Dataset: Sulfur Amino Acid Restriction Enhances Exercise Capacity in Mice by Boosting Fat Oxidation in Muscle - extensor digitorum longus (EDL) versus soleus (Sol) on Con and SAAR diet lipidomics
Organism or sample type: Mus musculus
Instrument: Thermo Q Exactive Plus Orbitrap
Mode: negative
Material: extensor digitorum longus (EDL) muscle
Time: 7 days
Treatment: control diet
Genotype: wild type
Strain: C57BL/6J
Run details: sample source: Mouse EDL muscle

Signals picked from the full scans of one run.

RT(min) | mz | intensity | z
19.97 | 355.177 | 7.2e4 | -
19.97 | 255.160 | 7.1e4 | -
19.97 | 405.213 | 6.6e4 | -
19.97 | 347.135 | 6.6e4 | -
19.99 | 699.618 | 4.1e5 | -
19.99 | 257.140 | 2.4e5 | -
19.99 | 201.113 | 2.3e5 | -
19.99 | 242.997 | 1.1e5 | -
19.99 | 255.362 | 9.3e4 | -
19.99 | 283.155 | 9.1e4 | -
19.99 | 313.130 | 8.8e4 | -
19.99 | 246.953 | 8.2e4 | -
19.99 | 225.113 | 8.1e4 | -
19.99 | 363.252 | 7.9e4 | -
19.99 | 269.176 | 7.6e4 | -
19.99 | 203.093 | 7.3e4 | -
19.99 | 273.171 | 7.2e4 | -
19.99 | 329.124 | 7.1e4 | -
19.99 | 415.234 | 7.1e4 | -
19.99 | 495.442 | 7.1e4 | -
19.99 | 425.364 | 6.3e4 | -
20.01 | 915.767 | 2.2e5 | 1
20.01 | 271.192 | 1.0e5 | -
20.01 | 297.135 | 8.5e4 | -
20.01 | 449.293 | 8.5e4 | -
20.01 | 227.981 | 7.9e4 | -
20.01 | 239.093 | 7.6e4 | -
20.01 | 229.072 | 7.2e4 | -
20.01 | 329.234 | 6.9e4 | -
20.01 | 303.145 | 6.4e4 | -
20.04 | 242.176 | 4.8e5 | 1
20.04 | 259.155 | 9.4e4 | -
20.04 | 250.145 | 8.3e4 | -
20.04 | 208.030 | 7.7e4 | -
20.04 | 299.223 | 7.0e4 | -
20.04 | 234.158 | 6.4e4 | -
20.06 | 215.129 | 2.2e5 | -
20.06 | 209.155 | 8.8e4 | -
20.06 | 750.060 | 8.6e4 | -
20.06 | 748.063 | 7.1e4 | -
20.08 | 605.624 | 2.9e5 | 1
20.08 | 941.783 | 2.3e5 | 1
20.08 | 787.828 | 1.6e5 | -
20.08 | 298.943 | 1.0e5 | -
20.08 | 453.395 | 7.8e4 | -
20.08 | 223.990 | 7.2e4 | -
20.08 | 339.145 | 7.1e4 | -
20.08 | 207.031 | 6.6e4 | -
20.08 | 205.091 | 6.5e4 | -
20.11 | 289.129 | 8.4e4 | -
20.11 | 443.228 | 6.8e4 | -
20.13 | 835.849 | 7.9e4 | -
20.15 | 253.108 | 6.6e4 | -
20.18 | 802.847 | 8.6e4 | -
20.18 | 429.213 | 7.7e4 | -
20.18 | 788.523 | 7.3e4 | -
20.20 | 283.418 | 9.3e4 | -
20.20 | 454.171 | 8.4e4 | -
20.20 | 744.284 | 7.0e4 | -
20.20 | 313.175 | 7.0e4 | -
20.20 | 407.188 | 6.9e4 | -
20.20 | 409.405 | 6.4e4 | -
20.22 | 943.753 | 4.0e5 | -
20.22 | 760.297 | 1.4e5 | 1
20.22 | 970.772 | 1.4e5 | 1
20.22 | 283.119 | 1.1e5 | -
20.22 | 905.739 | 1.1e5 | 1
20.22 | 224.986 | 9.8e4 | -
20.22 | 684.599 | 8.5e4 | -
20.25 | 849.865 | 1.1e5 | -
20.25 | 255.364 | 1.0e5 | -
20.25 | 710.315 | 7.3e4 | -
20.25 | 397.159 | 7.1e4 | -
20.25 | 997.861 | 6.7e4 | -
20.27 | 867.722 | 3.8e5 | 1
20.27 | 788.832 | 1.2e5 | -
20.27 | 587.267 | 9.0e4 | -
20.27 | 225.022 | 7.1e4 | -
20.27 | 736.224 | 6.9e4 | -
20.27 | 387.167 | 6.6e4 | -
20.29 | 432.954 | 6.3e4 | -
20.32 | 285.098 | 8.8e4 | -
20.32 | 815.859 | 7.9e4 | -
20.32 | 271.082 | 7.2e4 | -
20.32 | 275.150 | 7.1e4 | -
20.34 | 619.641 | 2.3e5 | 1
20.34 | 968.757 | 1.5e5 | 1
20.34 | 567.297 | 8.0e4 | -
20.39 | 464.287 | 8.2e4 | -
20.39 | 270.216 | 7.3e4 | -
20.41 | 223.985 | 9.0e4 | -
20.41 | 287.004 | 7.8e4 | -
20.41 | 273.171 | 6.9e4 | -
20.43 | 700.620 | 1.6e5 | -
20.43 | 415.198 | 7.3e4 | -
20.43 | 840.534 | 6.4e4 | -
20.46 | 946.772 | 6.0e5 | 1
20.46 | 801.842 | 1.5e5 | -
20.46 | 210.986 | 9.1e4 | -
20.46 | 297.171 | 8.1e4 | -
20.46 | 384.171 | 7.9e4 | -
20.46 | 236.097 | 7.5e4 | -
20.46 | 373.150 | 6.4e4 | -
20.48 | 466.193 | 7.0e4 | -
20.48 | 383.317 | 7.0e4 | -
20.50 | 945.767 | 3.1e5 | -
20.50 | 250.145 | 7.6e4 | -
20.50 | 427.306 | 7.5e4 | -
20.53 | 972.787 | 1.3e5 | 1
20.53 | 497.215 | 8.0e4 | -
20.53 | 503.203 | 7.2e4 | -
20.53 | 736.212 | 6.6e4 | -
20.53 | 447.224 | 6.5e4 | -
20.55 | 990.628 | 2.5e5 | 1
20.55 | 403.174 | 8.3e4 | -
20.55 | 503.229 | 7.5e4 | -
20.55 | 511.292 | 7.4e4 | -
20.55 | 763.266 | 6.3e4 | -
20.57 | 760.286 | 1.8e5 | 1
20.57 | 283.415 | 8.8e4 | -
20.57 | 510.219 | 6.7e4 | -
20.60 | 633.656 | 2.8e5 | 1
20.60 | 598.517 | 8.0e4 | -
20.60 | 804.293 | 6.9e4 | -
20.62 | 744.272 | 7.9e4 | -
20.64 | 773.640 | 6.9e4 | -
20.64 | 891.912 | 6.8e4 | -
20.67 | 749.616 | 7.3e4 | -
20.71 | 283.110 | 7.9e4 | -
20.73 | 690.963 | 6.3e4 | -
20.78 | 759.974 | 8.5e4 | -
20.78 | 447.224 | 6.6e4 | -
20.80 | 921.770 | 1.4e5 | 1
20.80 | 648.675 | 7.4e4 | -
20.80 | 417.322 | 6.9e4 | -
20.83 | 865.580 | 1.7e5 | -
20.83 | 313.218 | 1.1e5 | -
20.83 | 816.570 | 9.3e4 | -
20.83 | 283.418 | 8.5e4 | -
20.83 | 223.029 | 7.0e4 | -
20.85 | 760.300 | 1.8e5 | -
20.85 | 519.348 | 7.0e4 | -
20.87 | 949.793 | 7.8e4 | -
20.90 | 758.970 | 1.8e5 | -
20.90 | 742.996 | 8.2e4 | -
